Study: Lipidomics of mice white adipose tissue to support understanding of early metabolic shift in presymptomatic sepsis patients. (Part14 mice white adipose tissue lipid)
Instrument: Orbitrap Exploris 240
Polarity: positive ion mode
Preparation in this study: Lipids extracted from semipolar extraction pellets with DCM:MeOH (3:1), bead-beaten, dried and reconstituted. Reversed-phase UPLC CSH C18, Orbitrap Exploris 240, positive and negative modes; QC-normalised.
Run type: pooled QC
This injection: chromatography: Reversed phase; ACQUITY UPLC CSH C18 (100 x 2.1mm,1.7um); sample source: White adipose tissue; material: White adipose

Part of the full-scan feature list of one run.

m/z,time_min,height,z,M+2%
1118.223,13.50,4.0e6,1,99
1176.292,13.50,3.4e6,1,78
1085.344,13.50,3.0e6,1,62
1084.343,13.50,2.8e6,-,-
1011.251,13.50,2.0e6,-,-
879.159,13.50,1.8e6,1,22
1010.250,13.50,1.7e6,-,-
1141.206,13.50,1.6e6,1,55
949.198,13.50,1.2e6,-,-
950.203,13.50,1.2e6,1,-
986.370,13.50,9.5e5,-,-
986.101,13.50,9.0e5,-,-
655.470,13.50,7.2e5,-,-
1043.230,13.50,6.9e5,-,-
1025.263,13.50,6.5e5,-,-
1101.818,13.50,5.8e5,-,-
634.541,13.51,6.4e6,1,-
1175.285,13.51,2.1e6,-,-
802.249,13.51,1.9e6,-,-
639.497,13.51,1.8e6,1,-
803.249,13.51,1.7e6,1,-
1174.285,13.51,1.6e6,-,-
721.618,13.51,7.3e5,-,-
676.588,13.51,6.6e5,-,-
739.552,13.51,6.2e5,-,-
618.582,13.51,5.8e5,-,-
732.614,13.52,4.7e6,1,16
746.630,13.52,4.1e6,1,-
1284.275,13.52,2.0e6,1,-
636.592,13.52,1.0e6,-,-
1102.195,13.52,9.9e5,1,-
1373.358,13.52,7.3e5,-,-
741.195,13.52,6.3e5,-,-
1250.283,13.53,6.9e6,1,-
862.287,13.53,6.7e6,1,66
725.512,13.53,5.4e6,1,-
999.292,13.53,4.9e6,1,60
624.556,13.53,3.8e6,1,-
658.541,13.53,2.6e6,1,22
946.201,13.53,2.5e6,1,47
945.200,13.53,2.4e6,-,-
931.217,13.53,2.1e6,1,34
629.512,13.53,1.9e6,-,-
930.222,13.53,1.8e6,-,-
951.290,13.53,1.3e6,-,-
1446.159,13.53,1.2e6,1,-
950.285,13.53,1.2e6,-,-
1340.335,13.53,1.1e6,1,-
548.504,13.53,1.1e6,1,-
618.546,13.53,9.6e5,-,-
729.587,13.53,9.6e5,-,-
1451.161,13.53,9.2e5,-,-
1344.240,13.53,8.2e5,1,-
663.495,13.53,8.1e5,-,-
776.678,13.53,8.1e5,1,-
736.608,13.53,8.0e5,-,-
686.572,13.53,6.7e5,-,-
1301.337,13.53,5.7e5,-,-
824.653,13.53,5.5e5,-,-
1387.193,13.54,2.8e6,1,87
652.552,13.54,2.4e6,1,-
664.458,13.54,2.0e6,-,-
1386.193,13.54,1.8e6,-,-
1443.259,13.54,1.2e6,-,-
1256.282,13.54,1.2e6,-,-
1296.344,13.54,1.1e6,-,-
1042.229,13.54,7.6e5,-,-
646.541,13.54,6.6e5,-,-
730.574,13.55,5.7e6,1,-
722.629,13.55,2.1e6,-,-
759.224,13.55,1.2e6,-,-
760.584,13.55,1.1e6,-,-
681.484,13.55,1.1e6,-,-
752.560,13.55,9.3e5,-,-
1271.241,13.55,7.5e5,-,-
685.435,13.55,7.1e5,-,-
1058.255,13.56,5.4e6,1,102
908.281,13.56,2.2e6,-,-
1115.321,13.56,1.7e6,-,-
727.584,13.56,1.1e6,-,-
1008.360,13.57,6.8e6,-,-
889.233,13.57,5.1e6,1,93
968.187,13.57,4.8e6,-,-
1007.344,13.57,3.5e6,-,-
650.572,13.57,3.1e6,-,-
1140.256,13.57,3.0e6,-,-
993.331,13.57,2.3e6,-,-
728.583,13.58,2.8e6,-,-
300.061,13.58,1.4e6,-,-
299.062,13.61,6.9e6,-,-
835.666,13.61,6.1e6,1,-
268.978,13.61,5.3e6,-,-
429.089,13.61,3.6e6,1,-
356.070,13.61,3.5e6,-,-
371.101,13.61,3.2e6,-,-
225.043,13.61,3.1e6,-,-
1172.340,13.61,3.0e6,-,-
286.837,13.61,2.9e6,-,-
287.086,13.61,2.6e6,-,-
227.022,13.61,1.9e6,-,-
283.030,13.61,1.8e6,-,-
1148.109,13.62,6.5e6,-,-
1150.492,13.62,6.4e6,-,-
1150.155,13.62,6.3e6,-,-
285.010,13.62,6.1e6,-,-
1148.541,13.62,4.9e6,-,-
1150.189,13.62,4.9e6,-,-
1173.340,13.62,4.6e6,-,-
1131.305,13.62,3.8e6,-,-
286.587,13.62,3.2e6,-,-
415.037,13.62,2.7e6,-,-
445.120,13.62,2.6e6,-,-
308.026,13.62,2.4e6,-,-
227.451,13.62,2.2e6,-,-
287.336,13.62,1.8e6,-,-
1187.353,13.63,6.8e6,-,-
1370.364,13.63,3.5e6,1,-
809.651,13.63,3.2e6,1,-
720.613,13.63,2.8e6,-,-
662.608,13.63,2.5e6,-,-
1160.342,13.63,1.7e6,1,-
981.333,13.64,4.3e6,1,-
1254.282,13.64,4.2e6,-,-
1118.225,13.65,4.0e6,-,-
817.194,13.65,3.9e6,1,74
778.691,13.65,2.5e6,-,-
1296.342,13.65,2.4e6,1,-
953.303,13.65,2.4e6,1,-
893.211,13.65,1.7e6,-,-
1157.182,13.65,1.5e6,-,-
972.302,13.65,1.5e6,-,-
1375.361,13.65,1.1e6,-,-
678.567,13.66,5.2e6,1,-
1160.002,13.66,4.7e6,1,-
551.503,13.66,4.2e6,1,-
1298.341,13.66,3.3e6,1,56
1120.224,13.66,3.3e6,1,-
607.470,13.66,2.7e6,-,-
1026.359,13.66,1.3e6,-,-
1025.361,13.66,1.2e6,-,-
1156.186,13.66,1.2e6,-,-
1155.187,13.66,9.7e5,-,-
723.531,13.66,7.5e5,-,-
722.630,13.67,6.3e6,1,-
641.512,13.67,3.5e6,1,-
1162.280,13.67,3.4e6,1,-
1177.288,13.67,3.2e6,1,70
692.618,13.67,2.9e6,1,-
678.603,13.67,1.9e6,1,-
683.522,13.67,1.5e6,-,-
657.485,13.67,1.3e6,-,-
1001.288,13.67,1.3e6,-,-
1212.271,13.67,8.8e5,1,-
646.577,13.67,7.3e5,-,-
517.462,13.67,7.1e5,-,-
671.523,13.68,6.1e6,1,10
708.615,13.68,3.0e6,1,35
687.497,13.68,2.7e6,1,-
694.597,13.68,2.5e6,-,-
1186.018,13.68,2.2e6,1,-
1084.345,13.68,1.2e6,1,-
381.336,13.68,9.1e5,-,-
1102.199,13.68,8.7e5,1,62
1225.247,13.68,6.5e5,-,-
1118.342,13.68,5.9e5,-,-
786.661,13.69,6.9e6,-,-
751.527,13.69,5.2e6,1,16
758.630,13.69,4.5e6,1,-
772.645,13.69,4.5e6,1,-
1188.352,13.69,3.4e6,-,-
1342.334,13.69,2.0e6,-,-
800.661,13.69,1.5e6,1,-
1429.238,13.69,1.3e6,1,98
610.541,13.69,1.2e6,-,-
584.525,13.69,8.6e5,-,-
777.233,13.69,8.5e5,-,-
1354.406,13.69,6.0e5,-,-
816.648,13.70,4.2e6,1,-
842.663,13.70,4.1e6,1,-
1288.269,13.70,1.7e6,1,34
641.591,13.70,1.7e6,-,-
1268.253,13.70,1.7e6,1,-
1115.353,13.70,1.1e6,-,-
1414.223,13.70,1.0e6,1,-
1330.078,13.70,1.0e6,1,-
1326.311,13.70,8.7e5,1,-
1324.315,13.70,8.7e5,-,-
1266.260,13.70,8.4e5,1,-
756.588,13.70,7.7e5,-,-
595.530,13.71,4.5e6,1,-
680.481,13.71,3.6e6,-,-
313.274,13.71,3.5e6,-,-
654.603,13.71,3.1e6,1,-
685.500,13.71,1.3e6,-,-
1344.239,13.71,1.2e6,-,-
679.482,13.71,1.2e6,-,-
1402.301,13.71,1.1e6,1,-
1175.284,13.73,1.8e6,-,-
1122.220,13.73,1.2e6,1,-
1044.221,13.73,9.3e5,1,-
668.617,13.73,8.6e5,-,-
1310.253,13.73,8.3e5,-,-
683.500,13.73,7.2e5,-,-
846.622,13.73,6.4e5,-,-
1238.050,13.74,5.3e6,1,39
1285.274,13.74,3.9e6,1,67
760.645,13.74,3.7e6,1,-
723.555,13.74,3.6e6,-,-
709.540,13.74,3.5e6,1,-
950.324,13.74,3.2e6,1,-
746.630,13.74,3.2e6,1,-
667.528,13.74,3.1e6,1,-
1284.275,13.74,2.9e6,-,-
774.660,13.74,2.5e6,-,-
1338.188,13.74,2.4e6,1,-
1324.174,13.74,2.2e6,1,-
1341.336,13.74,2.0e6,-,-
964.337,13.74,1.9e6,1,-
979.355,13.74,1.7e6,-,-
978.355,13.74,1.7e6,-,-
725.512,13.74,1.4e6,-,-
892.679,13.74,1.3e6,1,-
1318.073,13.74,9.9e5,1,-
852.251,13.74,9.1e5,-,-
1401.302,13.74,7.9e5,-,-
238.099,13.74,7.9e5,-,-
851.253,13.74,7.2e5,-,-
1312.253,13.74,7.0e5,-,-
1256.191,13.74,6.9e5,-,-
1078.301,13.74,6.5e5,-,-
716.583,13.75,1.6e6,1,-
693.560,13.75,1.4e6,-,-
1345.240,13.75,1.4e6,1,96
1026.284,13.75,1.3e6,1,82
702.214,13.75,9.9e5,-,-
1192.239,13.75,5.8e5,-,-
908.279,13.76,3.0e6,1,76
1208.287,13.76,2.5e6,1,86
866.664,13.76,2.1e6,1,-
688.611,13.76,2.0e6,1,-
1207.294,13.76,1.8e6,-,-
931.218,13.76,1.4e6,1,48
930.222,13.76,1.4e6,-,-
1206.296,13.76,1.3e6,-,-
1264.342,13.76,9.0e5,1,79
1141.254,13.76,7.7e5,-,-
1101.213,13.76,6.8e5,-,-
1132.274,13.77,5.7e6,1,-
621.546,13.77,4.6e6,-,-
1446.159,13.77,3.7e6,1,-
705.491,13.77,2.3e6,1,-
817.193,13.77,2.1e6,-,-
1023.218,13.77,1.9e6,1,98
818.194,13.77,1.8e6,1,59
667.606,13.77,1.6e6,-,-
945.201,13.77,1.6e6,1,86
711.515,13.77,1.4e6,1,-
712.587,13.77,1.0e6,-,-
694.634,13.77,9.8e5,-,-
427.284,13.77,9.6e5,-,-
848.272,13.77,9.1e5,1,-
1002.287,13.77,8.0e5,-,-
764.640,13.77,6.3e5,-,-
1101.305,13.77,6.3e5,-,-
728.502,13.77,6.2e5,-,-
1254.195,13.77,5.7e5,-,-
1243.170,13.78,3.5e6,1,-
689.512,13.78,3.5e6,1,-
680.619,13.78,3.4e6,1,-
748.644,13.78,2.0e6,-,-
1000.289,13.78,1.8e6,-,-
1114.322,13.78,1.5e6,-,-
726.603,13.78,8.5e5,-,-
665.461,13.78,7.8e5,-,-
1400.304,13.78,7.6e5,-,-
1116.317,13.79,2.6e6,-,-
652.622,13.79,8.2e5,-,-
1462.209,13.79,7.4e5,-,-
1404.301,13.79,6.7e5,-,-
1157.183,13.79,5.5e5,-,-
1115.324,13.80,1.7e6,-,-
1222.330,13.80,1.6e6,1,-
735.633,13.80,8.0e5,-,-
1086.281,13.80,6.4e5,-,-
1088.284,13.80,6.3e5,-,-
594.582,13.81,1.8e6,1,-
666.640,13.81,1.6e6,1,-
660.557,13.81,1.0e6,-,-
774.602,13.81,8.4e5,1,-
703.214,13.81,6.3e5,-,-
710.573,13.81,6.1e5,-,-
714.515,13.81,5.5e5,-,-
723.556,13.82,4.2e6,1,-
627.497,13.82,3.1e6,1,-
739.525,13.82,2.2e6,1,-
775.664,13.82,1.3e6,-,-
643.474,13.82,1.1e6,-,-
868.678,13.82,1.1e6,1,-
576.572,13.82,8.4e5,-,-
1071.220,13.82,7.3e5,1,-
685.436,13.82,7.1e5,-,-
650.572,13.82,6.8e5,-,-
832.664,13.82,6.4e5,-,-
648.556,13.82,6.1e5,-,-
638.657,13.82,5.4e5,-,-
650.608,13.83,3.3e6,1,-
1142.221,13.83,3.1e6,1,97
1116.338,13.83,2.4e6,-,-
697.538,13.83,2.2e6,1,-
810.682,13.83,1.8e6,-,-
1108.399,13.83,1.8e6,1,80
734.629,13.83,1.7e6,-,-
1370.164,13.83,1.6e6,1,-
1427.225,13.83,1.6e6,1,97
672.590,13.83,1.2e6,-,-
1042.228,13.83,1.2e6,1,-
1426.227,13.83,1.1e6,-,-
749.649,13.83,9.2e5,-,-
696.240,13.83,8.0e5,-,-
1198.142,13.83,7.6e5,1,67
1306.254,13.83,6.8e5,1,-
1358.306,13.83,6.4e5,-,-
1461.215,13.83,6.3e5,-,-
1131.351,13.85,6.4e6,-,-
1278.223,13.85,5.6e6,-,-
815.700,13.85,4.6e6,1,21
1204.240,13.85,4.6e6,1,107
1218.256,13.85,3.5e6,1,109
842.663,13.85,2.8e6,1,-
1040.251,13.85,2.2e6,1,-
1158.362,13.85,2.2e6,1,101
632.598,13.85,1.7e6,1,-
1039.250,13.85,1.7e6,-,-
1203.227,13.85,1.2e6,-,-
713.512,13.85,1.1e6,-,-
1105.316,13.85,1.1e6,-,-
1245.126,13.85,9.9e5,-,-
949.200,13.85,9.6e5,1,99
1202.226,13.85,8.6e5,-,-
1308.256,13.85,8.2e5,-,-
1463.211,13.85,7.7e5,-,-
578.588,13.85,6.8e5,-,-
765.576,13.85,5.7e5,-,-
1197.137,13.85,5.4e5,-,-
1271.259,13.86,2.2e6,1,-
1257.106,13.86,1.8e6,1,-
1324.323,13.86,1.7e6,1,66
1322.327,13.86,1.3e6,-,-
1262.193,13.86,1.2e6,1,-
341.306,13.86,1.0e6,-,-
337.274,13.86,9.0e5,-,-
1193.240,13.86,8.2e5,-,-
806.648,13.86,7.1e5,-,-
1122.226,13.86,6.1e5,-,-
1444.382,13.87,5.5e6,1,-
685.515,13.87,3.2e6,1,-
789.685,13.87,2.2e6,1,-
708.512,13.87,1.7e6,1,-
784.668,13.87,1.5e6,1,-
736.642,13.87,1.5e6,1,-
692.619,13.87,1.3e6,1,-
756.612,13.87,1.1e6,-,-
629.551,13.87,8.3e5,-,-
1082.255,13.88,7.0e6,1,98
1055.225,13.88,2.9e6,1,-
1054.221,13.88,2.4e6,-,-
1069.241,13.88,1.9e6,1,-
1068.240,13.88,1.8e6,-,-
1053.210,13.88,1.1e6,-,-
706.635,13.88,9.6e5,-,-
1052.208,13.88,7.7e5,-,-
646.613,13.89,5.8e6,1,-
698.255,13.89,5.4e6,1,56
680.583,13.89,5.1e6,1,-
722.629,13.89,8.7e5,-,-
1283.301,13.89,8.0e5,-,-
1479.241,13.89,5.6e5,-,-
620.598,13.90,1.7e6,-,-
628.603,13.90,1.7e6,-,-
827.700,13.90,1.2e6,-,-
720.707,13.90,8.0e5,-,-
1186.309,13.92,5.2e6,1,91
1282.308,13.92,1.8e6,-,-
892.208,13.92,9.9e5,-,-
355.070,13.93,7.1e6,-,-
299.062,13.93,6.1e6,1,19
1221.583,13.93,5.3e6,1,-
1312.194,13.93,5.1e6,1,41
268.978,13.93,4.7e6,-,-
1206.322,13.93,4.6e6,1,-
1247.359,13.93,4.2e6,-,-
285.010,13.93,3.9e6,-,-
1230.332,13.93,3.9e6,-,-
1310.194,13.93,3.6e6,1,-
1205.323,13.93,3.4e6,-,-
1088.322,13.93,3.1e6,-,-
429.089,13.93,3.0e6,1,-
305.092,13.93,2.7e6,-,-
1135.342,13.93,2.7e6,-,-
1087.326,13.93,2.5e6,-,-
